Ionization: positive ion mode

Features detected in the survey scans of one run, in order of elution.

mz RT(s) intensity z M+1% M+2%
471.254 690 2.1e1 - - -
282.099 690 1.4e1 - - -
540.764 690 9.1e0 - - -
101.011 691 1.2e1 - - -
619.261 691 2.4e1 - - -
469.135 691 2.1e1 - - -
140.999 691 1.8e1 - - -
1011.523 691 1.7e1 - - -
507.273 692 5.0e1 - - -
112.516 692 1.8e1 - - -
489.262 693 3.4e1 - - -
452.246 693 3.1e1 - - -
163.992 693 8.1e0 - - -
117.964 695 9.1e0 - - -
112.958 695 9.1e0 - - -
538.312 695 2.5e1 - - -
143.961 695 1.9e1 - - -
537.301 696 6.1e1 - - -
532.361 697 4.6e1 - - -
635.214 697 2.3e1 - - -
309.218 697 1.6e1 - - -
140.995 697 2.1e1 - - -
145.957 698 1.3e1 - - -
154.987 699 2.7e1 - - -
637.206 699 9.0e0 - - -
117.961 699 1.3e1 - - -
112.963 699 1.1e1 - - -
114.017 699 8.1e0 - - -
141.963 700 6.2e1 - - -
140.997 701 2.1e1 - - -
579.302 702 5.7e1 - - -
597.320 702 5.0e1 - - -
113.964 702 4.3e1 - - -
115.966 702 3.3e1 - - -
597.309 703 5.2e1 - - -
184.990 703 2.9e1 - - -
650.243 703 1.0e1 - - -
145.955 704 2.2e1 - - -
159.975 704 9.1e0 - - -
111.521 705 3.8e1 - - -
111.983 705 1.1e1 - - -
141.961 706 5.9e1 - - -
115.969 706 3.4e1 - - -
102.094 706 1.1e1 - - -
580.293 706 9.1e0 - - -
522.289 707 5.6e1 - - -
280.240 707 2.5e1 - - -
101.069 708 1.1e1 - - -
523.287 709 2.1e1 - - -
201.012 710 1.0e1 - - -
130.005 710 9.1e0 - - -
113.017 711 2.6e1 - - -
792.593 711 1.0e1 - - -
117.958 712 2.1e1 - - -
140.954 712 8.6e0 - - -
705.525 712 1.3e1 - - -
125.968 712 9.1e0 - - -
101.012 713 8.7e0 - - -
490.263 713 2.0e1 - - -
130.966 713 1.9e1 - - -
158.010 714 1.2e1 - - -
110.523 714 8.4e0 - - -
507.271 715 2.6e1 - - -
665.471 715 8.1e0 - - -
489.275 715 4.5e1 - - -
130.969 715 2.3e1 - - -
660.492 715 2.1e1 - - -
507.280 716 2.1e1 - - -
142.999 716 9.1e0 - - -
139.992 717 4.5e1 - - -
128.950 717 2.7e1 - - -
616.470 717 2.7e1 - - -
100.014 717 1.6e1 - - -
114.018 717 1.2e1 - - -
577.403 717 1.1e1 - - -
115.971 718 2.9e1 - - -
186.960 718 2.8e1 - - -
555.426 718 1.2e1 - - -
490.250 718 9.1e0 - - -
140.995 719 3.0e1 - - -
556.442 719 1.4e1 - - -
542.431 720 1.5e1 - - -
138.981 720 1.1e1 - - -
126.965 720 9.1e0 - - -
186.974 721 3.4e1 - - -
533.371 721 2.3e1 - - -
322.298 721 2.3e1 - - -
489.345 721 3.4e1 - - -
468.393 722 5.3e1 - - -
467.358 722 3.9e1 - - -
128.955 722 2.3e1 - - -
241.889 722 2.3e1 - - -
137.966 722 1.0e1 - - -
313.246 723 4.8e1 - - -
101.013 723 1.0e1 - - -
423.338 723 6.1e1 - - -
446.331 723 3.4e1 - - -
242.896 723 1.4e1 - - -
442.367 723 1.0e1 - - -
291.260 724 4.9e1 - - -
112.963 724 1.3e1 - - -
142.988 724 1.1e1 - - -
158.964 725 4.7e1 - - -
425.370 725 2.8e1 - - -
245.888 725 1.3e1 - - -
153.987 725 1.1e1 - - -
143.960 725 4.5e1 - - -
184.989 725 3.8e1 - - -
165.982 725 1.5e1 - - -
313.906 725 9.1e0 - - -
415.303 726 3.3e1 - - -
101.514 726 1.2e1 - - -
154.967 727 1.1e1 - - -
145.956 728 1.9e1 - - -
139.989 728 5.2e1 - - -
241.892 728 2.1e1 - - -
438.393 728 1.3e1 - - -
140.957 728 1.0e1 - - -
349.304 729 2.9e1 - - -
223.996 729 1.3e1 - - -
101.072 729 1.3e1 - - -
158.968 730 4.9e1 - - -
327.259 730 1.5e1 - - -
410.354 730 1.8e1 - - -
161.096 730 1.1e1 - - -
415.309 731 2.3e1 - - -
117.965 731 1.3e1 - - -
393.330 731 1.0e1 - - -
498.361 731 4.4e1 - - -
595.263 731 1.1e1 - - -
336.307 732 1.3e1 - - -
493.321 733 9.1e0 - - -
305.274 733 9.8e0 - - -
579.298 734 4.2e1 - - -
335.272 734 2.1e1 - - -
101.510 734 1.2e1 - - -
158.964 735 5.0e1 - - -
143.964 735 4.5e1 - - -
110.020 735 4.3e1 - - -
158.000 735 9.1e0 - - -
241.885 735 2.7e1 - - -
428.345 735 1.2e1 - - -
144.987 735 1.0e1 - - -
113.017 736 2.7e1 - - -
117.964 736 1.6e1 - - -
138.984 736 9.5e0 - - -
115.967 737 3.0e1 - - -
433.240 737 1.4e1 - - -
158.007 737 9.1e0 - - -
143.959 737 3.6e1 - - -
401.296 738 9.1e0 - - -
100.014 738 1.4e1 - - -
125.968 739 9.1e0 - - -
223.990 739 1.6e1 - - -
111.522 740 4.7e1 - - -
144.987 740 1.4e1 - - -
142.992 740 1.2e1 - - -
112.518 740 2.6e1 - - -
130.969 740 1.5e1 - - -
158.966 741 5.0e1 - - -
156.994 742 1.0e1 - - -
184.990 742 4.6e1 1 22 -
139.991 743 6.2e1 - - -
115.967 743 3.1e1 - - -
101.510 743 1.2e1 - - -
100.010 743 1.7e1 - - -
154.964 743 1.0e1 - - -
223.993 744 1.5e1 - - -
117.961 744 1.5e1 - - -
335.267 745 3.2e1 - - -
138.978 745 1.3e1 - - -
128.956 746 2.1e1 - - -
113.018 746 2.5e1 - - -
101.076 746 1.4e1 - - -
313.911 746 1.1e1 - - -
125.968 746 1.0e1 - - -
401.294 746 1.0e1 - - -
153.961 746 9.1e0 - - -
158.961 747 4.8e1 - - -
113.967 747 4.6e1 - - -
112.520 747 3.1e1 - - -
112.975 747 1.0e1 - - -
114.016 747 1.0e1 - - -
137.970 748 1.7e1 - - -
130.968 748 1.7e1 - - -
600.467 748 9.1e0 - - -
241.891 748 2.8e1 - - -
101.508 749 1.0e1 - - -
144.993 749 1.0e1 - - -
114.018 749 1.0e1 - - -
143.961 750 4.3e1 - - -
140.994 751 2.6e1 - - -
156.990 752 1.9e1 - - -
141.961 753 5.6e1 - - -
112.966 753 1.8e1 - - -
245.891 753 1.4e1 - - -
101.008 753 1.1e1 - - -
101.511 753 8.1e0 - - -
113.018 754 2.9e1 - - -
186.982 754 2.6e1 - - -
